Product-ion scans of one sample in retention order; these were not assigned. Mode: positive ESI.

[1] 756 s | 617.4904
617.4908 999
615.5751 103
615.2344 49
615.4941 47
259.0893 29
296.1586 29
302.1004 27
365.2649 27
195.1013 26
173.1314 25

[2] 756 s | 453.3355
453.3346 999
187.0381 489
229.0824 51
205.0457 34
451.2321 30
188.0379 28
223.0939 27
451.2605 20
193.0854 18
451.2955 15

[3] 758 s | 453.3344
453.3344 999
187.0378 465
188.0409 63
451.1944 44
229.0875 41
205.0454 34
451.2348 33
197.0783 16
319.1469 13
213.0486 12

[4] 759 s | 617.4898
617.4912 999
615.5805 98
341.3060 44
615.5246 33
335.2577 32
615.3402 28
259.0971 16
615.4570 16
403.1899 15
614.4594 15

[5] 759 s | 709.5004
709.5021 999
375.2486 86
187.0365 31
453.3365 25
353.1653 22
707.4696 21
707.1912 20
271.1247 19
707.5731 18
201.0598 15

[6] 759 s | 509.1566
281.0779 999
251.0700 582
377.2655 310
507.2498 283
282.0741 261
507.1894 226
507.3039 202
269.0833 143
181.1573 136
265.0968 134

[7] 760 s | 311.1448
123.0413 999
257.0826 891
309.1281 719
213.0582 655
243.0663 630
253.1040 553
309.1613 496
309.1010 426
185.0610 401
187.0365 388

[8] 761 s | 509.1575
281.0780 999
251.0686 338
299.0903 125
507.1827 121
282.0848 118
507.2438 111
507.2892 105
492.4845 83
123.0408 74
269.0766 70

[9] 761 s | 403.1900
335.1267 999
403.1851 674
401.2150 655
401.1732 537
334.1284 492
336.1244 329
243.0648 292
361.2411 255
163.1501 244
125.0613 233

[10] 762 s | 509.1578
281.0780 999
299.0936 474
251.0740 404
282.0855 335
237.1087 226
252.0748 209
507.2480 192
236.2401 190
507.3438 186
270.0828 135

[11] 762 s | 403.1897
335.1284 999
403.1902 922
334.1154 343
401.2092 198
213.0528 177
123.0421 169
401.1794 166
336.1298 163
114.0634 158
193.0814 137

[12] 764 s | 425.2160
425.2157 999
165.0904 540
423.2386 504
237.1070 323
295.1491 273
181.0811 251
163.1096 201
423.1993 201
203.1012 179
165.0506 149

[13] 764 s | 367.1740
367.1751 999
237.1066 405
365.1968 382
137.0579 341
365.1602 315
123.0407 287
365.2328 159
95.0846 151
351.1974 151
243.0655 143

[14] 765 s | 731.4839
731.4788 999
397.2303 523
353.2428 325
398.2465 258
588.4941 232
123.0401 220
729.6174 213
728.0024 203
729.3845 191
307.1888 165

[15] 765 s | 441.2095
439.2343 999
439.3596 931
123.0426 883
439.2073 805
237.1183 699
403.1875 689
251.1319 611
235.1365 601
335.1191 534
439.1654 514

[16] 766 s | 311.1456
215.0715 999
257.0852 881
181.0831 797
243.0643 651
309.1563 567
200.0467 398
237.1096 393
309.1280 370
239.0755 354
245.0859 314

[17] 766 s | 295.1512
295.1482 999
175.0377 301
195.1061 268
213.0555 250
220.0657 240
293.1388 236
191.0699 222
241.0832 194
123.0406 190
179.0580 166

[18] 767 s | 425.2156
425.2122 999
165.0919 650
137.0609 512
423.1963 420
237.1091 344
423.2277 260
123.0431 195
423.1590 195
183.0671 178
175.1093 171

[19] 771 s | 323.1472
323.1483 999
281.0786 362
239.0684 299
297.1135 276
321.1993 176
227.0745 150
241.0518 144
265.1069 141
282.0829 136
255.0645 105

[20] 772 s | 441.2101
439.2260 999
255.1178 905
403.1849 541
439.1938 541
123.0398 531
237.1113 505
193.0823 500
207.0971 401
197.0851 370
116.0679 333

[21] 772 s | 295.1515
295.1496 999
293.1767 347
237.1175 339
195.1013 272
235.0985 242
213.0558 226
181.0803 209
235.1238 159
158.9621 155
252.0742 155

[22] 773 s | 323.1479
323.1466 999
281.0810 541
239.0689 272
297.1160 165
255.0682 149
299.0983 133
241.0472 132
285.1158 113
271.1026 102
253.0895 93

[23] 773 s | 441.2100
441.2132 999
123.0444 406
251.1284 406
235.1348 318
209.0794 259
323.1497 235
439.2231 227
193.0874 219
309.1383 215
82.9496 195

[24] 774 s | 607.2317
349.1416 999
350.1456 349
605.2831 201
346.2448 114
345.2400 93
367.1839 90
604.4794 70
201.0558 66
605.4183 66
351.2918 62

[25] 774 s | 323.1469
281.0796 999
323.1466 840
239.0695 180
282.0813 160
299.0872 135
297.1128 129
241.0504 119
271.0946 102
321.1399 101
255.0633 86

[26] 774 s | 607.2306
349.1421 999
350.1413 139
605.2820 114
243.1670 60
281.0859 52
605.4190 52
604.5071 50
605.4870 49
605.3446 47
346.2431 45

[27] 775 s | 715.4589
381.2060 999
715.4513 238
713.3243 188
382.2064 119
137.0549 113
325.1465 104
259.1032 103
195.0993 101
293.1459 86
237.1060 81

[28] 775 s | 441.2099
441.2106 999
439.1915 667
439.2305 619
123.0405 501
439.2688 497
181.0827 362
403.1801 353
197.0806 288
183.0594 266
209.0743 266

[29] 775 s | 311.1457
311.1492 999
257.0821 476
309.1665 429
309.1331 356
258.0840 351
243.0626 283
213.0595 184
181.0847 179
169.0433 170
251.0927 165

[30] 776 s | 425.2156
423.2007 999
123.0424 463
295.1527 368
251.0888 326
179.1025 315
101.0684 305
221.1429 231
253.1335 231
80.0237 228
363.1685 224

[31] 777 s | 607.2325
349.1424 999
350.1431 304
327.1571 118
346.2455 110
123.0396 90
605.3768 89
345.2416 73
304.0840 66
367.2043 63
321.1325 59

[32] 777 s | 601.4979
601.4919 999
345.2416 464
243.1740 237
125.0576 157
123.0438 138
281.0744 136
255.1241 130
599.5261 125
81.0292 91
339.1028 91

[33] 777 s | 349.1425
349.1431 999
347.1689 41
329.1385 39
293.1398 33
311.1337 28
347.2173 23
347.1448 22
268.0633 20
257.0137 19
347.2610 19

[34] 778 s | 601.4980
601.5047 999
345.2435 379
599.4855 207
599.5274 176
338.1051 157
181.0834 149
383.1705 143
599.3039 141
252.0930 120
81.0316 116

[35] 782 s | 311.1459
311.1491 999
257.0844 772
243.0631 684
137.0600 332
309.1200 332
258.0850 325
193.0860 301
200.0452 264
239.0636 244
237.1225 217

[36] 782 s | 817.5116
817.5167 999
591.4950 730
815.5483 341
592.5045 335
579.2858 240
353.2616 210
147.0641 156
381.1943 154
815.4056 149
80.9483 147

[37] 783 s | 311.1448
311.1485 999
309.1382 606
309.1729 416
257.0824 340
237.1112 313
215.0306 231
123.0369 202
200.0440 193
181.0848 190
182.0745 176

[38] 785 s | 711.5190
711.5168 999
709.4494 81
123.0417 77
259.0998 56
589.4789 56
229.0918 54
709.1584 45
709.3401 44
391.2054 42
420.3532 41

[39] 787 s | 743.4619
743.4666 999
148.9970 534
161.1324 170
221.1157 147
741.5074 140
197.0777 120
95.0829 107
135.1187 103
616.5057 97
741.0361 97

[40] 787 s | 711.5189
711.5208 999
181.0833 304
589.4763 264
123.0403 206
367.1761 186
709.4373 183
209.0762 156
252.1710 153
709.3812 153
708.5560 135

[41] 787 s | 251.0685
251.0656 999
193.0914 315
195.0664 307
123.0418 274
92.0160 207
137.0532 203
111.0407 158
234.1261 153
181.0661 145
139.9865 129

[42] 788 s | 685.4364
685.4336 999
109.1019 64
237.1108 60
683.3301 57
438.1803 51
217.1081 46
683.5314 46
221.1126 45
175.1426 43
408.2675 38

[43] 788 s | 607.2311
349.1425 999
605.3576 347
403.1853 314
350.1461 302
349.0601 119
489.2424 115
125.0586 113
251.1697 111
137.0950 109
277.1016 109

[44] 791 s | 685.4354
685.4386 999
311.1418 142
682.5631 133
683.2785 112
181.0831 110
335.2507 78
426.9252 78
355.1729 75
133.0598 72
271.1238 72

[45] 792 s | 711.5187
711.5176 999
123.0411 111
709.4072 104
708.1728 100
385.1847 79
370.1907 66
83.0851 63
237.1054 60
709.3339 59
295.1534 53

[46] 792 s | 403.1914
403.1925 999
335.1257 703
401.1842 410
401.2829 308
271.1207 296
137.0568 216
336.1189 194
334.1225 182
243.0590 179
135.0742 171

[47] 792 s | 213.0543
213.0561 999
153.0920 150
97.0920 138
173.9764 122
137.1010 118
123.0786 111
131.0461 111
145.0395 111
185.0578 111
124.0424 87

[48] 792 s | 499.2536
499.2562 999
497.2657 629
181.0828 407
123.0429 285
137.0595 285
81.0679 255
267.1297 255
195.0981 233
295.1508 215
150.0662 207

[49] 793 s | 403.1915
403.1938 999
335.1259 765
401.2093 388
334.1255 338
401.1810 320
282.9934 248
137.0557 223
205.0848 208
181.0691 198
80.9492 183

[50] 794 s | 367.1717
367.1662 999
137.0576 615
237.1132 464
365.1898 442
179.0702 431
251.1305 363
177.0887 327
123.0404 309
305.1348 266
295.1534 230

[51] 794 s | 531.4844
531.4822 999
529.2664 697
179.0668 196
137.0557 134
235.1320 124
529.4490 124
487.8148 120
197.0789 116
123.0425 114
471.8011 114

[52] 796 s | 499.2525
497.2409 999
499.2489 651
496.2654 269
137.0586 190
259.0944 184
223.0970 149
243.0671 122
181.0850 111
211.0960 111
187.0365 105

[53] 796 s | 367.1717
237.1095 999
365.1938 862
137.0599 732
365.1419 565
209.0755 509
179.0659 410
309.1740 397
181.0883 391
205.0830 366
123.0363 316

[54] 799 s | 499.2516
497.2736 999
497.2384 952
499.2548 788
237.1083 454
123.0432 397
259.0990 388
295.1536 277
223.0950 224
293.1363 202
251.1261 183

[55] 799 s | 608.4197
608.4250 999
349.1401 294
605.2715 80
350.1441 60
235.1380 52
281.0769 44
351.1731 36
137.0585 35
606.3889 32
167.0418 27

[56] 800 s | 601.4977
601.4990 999
345.2426 275
599.4716 123
599.2792 122
295.1596 115
81.0307 98
237.1113 80
346.2457 75
97.0625 71
197.0765 69

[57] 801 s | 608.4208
608.4218 999
349.1423 174
350.1518 40
605.3422 26
606.2775 24
327.1523 17
205.0815 16
310.3221 14
589.2596 12
235.0954 11

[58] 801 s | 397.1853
397.1873 999
209.0787 831
395.2084 745
395.1632 736
123.0432 431
137.0561 309
309.1410 281
235.1390 272
203.1542 263
193.1159 223

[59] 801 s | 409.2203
409.2254 999
407.1823 295
407.2794 215
349.1981 162
237.1109 160
213.0546 153
123.0426 151
407.2374 151
277.1354 144
347.1837 135

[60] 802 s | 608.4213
608.4232 999
349.1404 254
350.1450 107
605.3749 31
309.1393 24
606.2979 23
111.0037 22
281.0746 19
475.2372 19
605.4796 18

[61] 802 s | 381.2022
313.1432 999
257.0819 379
379.1718 283
314.1458 220
179.0665 126
197.0790 121
271.0958 101
253.0999 96
215.0348 95
137.0551 70

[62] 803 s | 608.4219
349.1407 999
608.4189 399
350.1476 224
263.1251 94
351.1381 71
251.1280 67
605.4241 64
237.0277 63
260.1116 63
247.1238 62

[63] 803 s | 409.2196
409.2237 999
109.0664 572
123.0412 417
407.2076 386
213.0536 348
407.2428 316
293.1336 300
287.1589 278
191.0659 247
407.3134 240

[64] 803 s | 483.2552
481.2693 999
481.1973 391
177.0884 361
181.0834 327
223.0933 321
251.0677 294
259.0945 280
237.1136 267
209.0832 250
193.0809 226

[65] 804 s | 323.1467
323.1443 999
281.0793 707
241.0471 328
297.1116 316
255.0672 196
271.0954 174
282.0861 171
294.0729 166
239.0695 165
321.1646 163

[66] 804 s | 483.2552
483.2510 999
481.2411 675
123.0420 502
259.0954 248
345.2434 243
121.0646 200
253.0966 197
293.1345 184
193.0801 170
197.0749 170

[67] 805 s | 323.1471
323.1470 999
281.0795 907
299.0872 152
311.1261 151
241.0479 126
282.0834 107
321.1593 107
239.0734 92
297.1149 87
285.1099 82

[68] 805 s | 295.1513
295.1526 999
293.1341 287
185.0613 198
223.0958 182
235.1275 135
181.0875 122
233.0559 106
143.0605 104
165.0918 100
229.0002 100

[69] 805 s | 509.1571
281.0797 999
251.0661 257
507.1756 164
506.2349 154
507.2402 149
299.0867 133
282.0965 126
252.0719 110
235.1340 101
282.2766 101

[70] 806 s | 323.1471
323.1475 999
281.0793 643
299.0914 197
321.1599 151
282.0822 147
271.0953 139
239.0725 135
241.0491 121
297.1134 91
255.0670 77

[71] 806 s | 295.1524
295.1534 999
237.1123 557
293.1335 436
90.9795 255
181.0840 235
241.0823 197
180.0692 162
213.0530 159
277.1621 153
123.0257 134

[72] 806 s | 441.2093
441.2126 999
181.0843 737
237.1155 471
137.0572 465
439.2276 423
311.1465 388
179.0670 289
123.0420 286
439.1917 253
353.1604 230

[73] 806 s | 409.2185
409.2173 999
407.2053 507
349.2052 211
237.1126 196
181.0845 194
121.0285 187
177.0939 170
407.1669 166
179.0714 153
193.0828 153

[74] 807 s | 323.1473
323.1469 999
281.0779 753
311.1251 160
299.0891 159
282.0796 112
241.0511 90
239.0713 85
255.0644 80
321.1505 75
321.2055 70

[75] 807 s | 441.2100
439.1971 999
441.2108 994
123.0436 768
195.0996 708
137.0580 692
253.1103 565
237.1169 395
135.0759 373
265.1052 362
311.1459 357

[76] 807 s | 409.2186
407.1986 999
181.0853 349
249.1100 325
209.0778 301
407.2322 268
407.2717 258
179.1042 253
237.1075 249
243.0657 244
321.1440 244

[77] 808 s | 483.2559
481.2470 999
483.2545 805
481.2150 675
229.0519 343
259.0945 317
101.0745 291
252.0803 291
123.0414 280
251.1263 276
235.0921 250

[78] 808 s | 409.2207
409.2213 999
407.2015 617
407.1692 307
407.2384 260
237.1120 249
407.2786 202
350.1989 199
209.0818 188
407.3060 185
271.0875 163

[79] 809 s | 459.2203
457.2059 999
459.2251 748
137.0572 615
123.0426 600
229.0851 580
197.0821 492
457.2543 472
457.3253 350
179.0703 290
179.1056 290

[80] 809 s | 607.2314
349.1416 999
350.1522 149
605.2772 106
605.4315 104
310.1074 91
373.1689 70
281.0807 65
605.3172 64
299.0836 63
312.1252 60

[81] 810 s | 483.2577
483.2514 999
481.2421 813
123.0423 667
481.2136 632
259.0978 535
351.1811 398
181.0856 323
179.0679 310
311.1476 265
481.2862 261

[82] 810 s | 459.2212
229.0850 999
457.2022 799
457.2343 768
123.0414 502
137.0572 471
165.0821 415
457.3482 353
443.3729 343
385.1884 318
169.0826 287

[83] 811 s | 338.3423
338.3440 999
114.0915 197
139.1117 185
321.3172 180
209.0759 154
184.8879 150
97.1003 145
95.0891 140
336.1812 124
303.3055 122

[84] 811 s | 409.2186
409.2224 999
407.2103 569
407.2348 464
407.1716 361
349.1968 259
179.0703 242
126.0280 213
237.1123 154
180.0632 151
197.0806 145

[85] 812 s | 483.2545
481.2427 999
483.2557 635
181.0821 411
481.2034 339
137.0576 327
259.0987 251
123.0432 245
353.1935 232
209.0762 160
351.1847 160

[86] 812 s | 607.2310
349.1429 999
350.1482 284
243.1734 115
605.2672 109
345.2375 85
352.2571 77
193.0845 75
209.0797 75
605.3560 72
95.0827 65

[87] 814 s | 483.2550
481.2448 999
483.2608 746
259.1009 285
480.2443 230
181.0802 220
179.0677 190
351.1851 165
481.3660 163
209.0790 148
311.1226 143

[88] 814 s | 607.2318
349.1403 999
350.1414 340
181.0838 305
123.0410 280
605.4147 265
338.1002 233
243.1731 230
605.2593 179
604.3112 166
323.1461 164

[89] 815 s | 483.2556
483.2595 999
481.2462 760
237.1098 319
235.1299 297
223.0903 258
181.0847 226
409.2191 226
163.0787 203
195.1003 180
351.1758 174

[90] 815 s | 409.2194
409.2155 999
407.2866 414
243.0700 406
335.1824 327
407.2102 314
123.0431 301
407.2372 253
291.1192 249
256.1215 244
235.1345 227

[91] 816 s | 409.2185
407.1966 999
407.2407 855
213.0534 526
243.0683 464
223.0943 456
221.1205 289
174.0596 228
281.1443 228
337.1692 223
407.3151 219

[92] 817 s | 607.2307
349.1406 999
350.1456 144
605.4321 119
605.3206 91
605.2727 90
123.0420 83
283.1105 78
197.0784 75
604.3019 70
209.0814 63

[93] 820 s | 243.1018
189.0563 999
243.1031 867
131.0496 506
187.0388 155
117.0685 143
97.0631 134
201.0502 134
229.0799 127
129.0729 116
175.0376 113

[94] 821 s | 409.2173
407.2029 999
409.2193 729
407.1650 483
407.2783 475
407.2418 408
179.1070 374
288.0135 296
293.1408 284
407.3431 273
115.9634 262

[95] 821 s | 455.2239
455.2216 999
453.2063 639
453.2451 599
195.0987 530
123.0425 500
137.0592 382
381.8038 382
229.0833 365
182.0826 321
187.0373 313

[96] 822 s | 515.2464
515.2418 999
250.1614 984
513.2604 662
259.0953 348
345.2462 325
235.1349 295
512.5129 235
125.0561 220
183.0897 220
179.0679 208

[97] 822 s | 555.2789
555.2864 999
123.0420 789
553.2982 670
552.6334 432
553.2426 390
353.1564 366
211.0947 321
237.1142 312
255.1219 304
167.0305 296

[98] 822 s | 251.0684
251.0692 999
193.0872 274
195.0650 126
81.0701 101
192.0780 101
123.0438 94
140.9917 80
167.0360 73
249.1643 73
109.1020 66

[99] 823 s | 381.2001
313.1428 999
257.0815 189
209.0794 157
314.1444 110
340.9620 94
193.0880 92
215.0363 83
379.2452 77
229.0857 74
179.1053 71

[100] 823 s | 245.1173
245.1134 999
189.0564 775
124.0870 623
201.0575 281
187.0398 215
161.9697 212
131.0532 203
228.2359 185
226.1777 145
175.0323 139

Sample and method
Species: Citrus sinensis
Acquired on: maXis 4G
Preparation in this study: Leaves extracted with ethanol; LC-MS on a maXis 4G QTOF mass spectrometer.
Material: leaf
Method: maXis 4G LC-MS
Extract: ethanol
Title: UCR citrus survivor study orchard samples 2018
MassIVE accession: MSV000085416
